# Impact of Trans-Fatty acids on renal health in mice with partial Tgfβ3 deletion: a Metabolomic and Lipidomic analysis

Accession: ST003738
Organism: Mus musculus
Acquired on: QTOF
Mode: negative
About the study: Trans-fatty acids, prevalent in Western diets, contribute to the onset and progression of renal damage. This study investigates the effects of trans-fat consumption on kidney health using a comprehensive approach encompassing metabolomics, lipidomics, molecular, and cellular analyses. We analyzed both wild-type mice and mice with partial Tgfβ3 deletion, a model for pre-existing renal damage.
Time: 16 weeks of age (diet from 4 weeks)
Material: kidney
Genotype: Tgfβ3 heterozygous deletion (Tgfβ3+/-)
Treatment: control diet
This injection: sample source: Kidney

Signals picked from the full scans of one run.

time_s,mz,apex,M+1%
110,329.030,8.9e3,-
115,293.180,4.8e4,14
116,206.988,5.2e3,-
117,567.275,1.4e4,38
117,613.282,6.8e3,41
120,657.343,1.1e4,42
121,507.274,4.0e3,35
123,613.316,9.8e3,42
124,325.185,1.2e5,20
125,661.317,7.7e3,50
127,685.374,3.8e3,43
128,327.233,3.5e3,21
129,476.278,5.6e3,-
129,544.268,5.3e3,32
130,500.279,4.4e4,-
130,612.331,2.9e4,35
130,303.233,5.5e3,21
130,552.310,3.6e3,36
132,564.331,3.3e4,30
132,588.331,3.2e4,30
132,337.206,1.6e4,23
132,504.310,4.6e3,24
132,528.310,4.1e3,30
133,136.984,1.3e4,-
138,524.279,5.3e4,29
138,255.011,6.9e3,-
140,500.279,5.7e4,24
140,476.279,1.1e4,25
141,381.232,8.8e3,22
143,795.391,1.3e4,55
144,452.279,6.2e3,25
146,483.273,1.7e4,21
146,425.259,4.3e3,26
149,339.201,6.3e4,21
153,590.345,3.9e3,27
154,736.138,5.4e3,50
155,656.378,5.0e3,35
156,452.279,5.5e4,21
156,1061.526,4.7e3,67
157,255.233,4.6e3,22
158,134.988,8.3e3,-
159,496.269,1.6e4,27
159,1017.500,5.4e3,72
161,608.319,3.9e3,33
162,540.332,1.1e5,25
162,480.310,1.6e4,28
162,478.294,6.8e3,-
164,180.974,1.3e4,4
166,321.211,5.8e3,16
172,226.998,4.4e3,-
173,498.192,4.7e3,29
174,206.988,6.0e3,-
177,478.295,5.0e4,24
182,685.402,5.9e3,38
184,795.390,7.7e3,52
186,566.347,1.1e4,34
191,436.284,1.6e4,27
192,642.399,5.9e3,39
198,599.321,2.1e4,29
201,178.978,7.9e3,-
206,526.352,8.7e3,-
208,480.310,1.0e4,29
213,462.299,1.1e4,29
217,473.311,4.1e3,29
218,953.449,4.2e4,61
219,500.208,5.8e3,32
227,610.373,8.3e3,30
228,480.311,1.2e5,24
228,327.233,4.0e4,20
228,283.264,6.6e3,20
228,548.297,4.7e3,32
229,524.301,1.1e5,26
229,437.268,1.0e4,25
229,546.282,5.1e3,28
229,580.234,3.8e3,30
229,624.223,3.7e3,-
230,623.217,4.2e3,-
230,1089.557,4.0e3,70
233,303.233,3.3e4,22
233,449.163,4.6e3,34
233,439.209,3.9e3,26
233,480.182,3.8e3,31
233,465.207,3.7e3,35
234,279.233,4.7e3,22
234,415.209,3.8e3,29
238,508.341,6.0e3,-
239,568.363,4.7e4,30
258,252.997,6.0e3,-
263,432.182,4.5e3,31
264,391.209,8.0e3,22
264,417.208,7.6e3,23
264,401.164,5.2e3,28
264,389.213,4.7e3,16
264,255.233,4.3e3,22
264,446.162,4.0e3,23
277,464.315,8.5e3,30
279,329.249,5.1e3,28
294,417.224,3.7e3,29
294,427.179,3.7e3,27
295,281.249,4.8e3,25
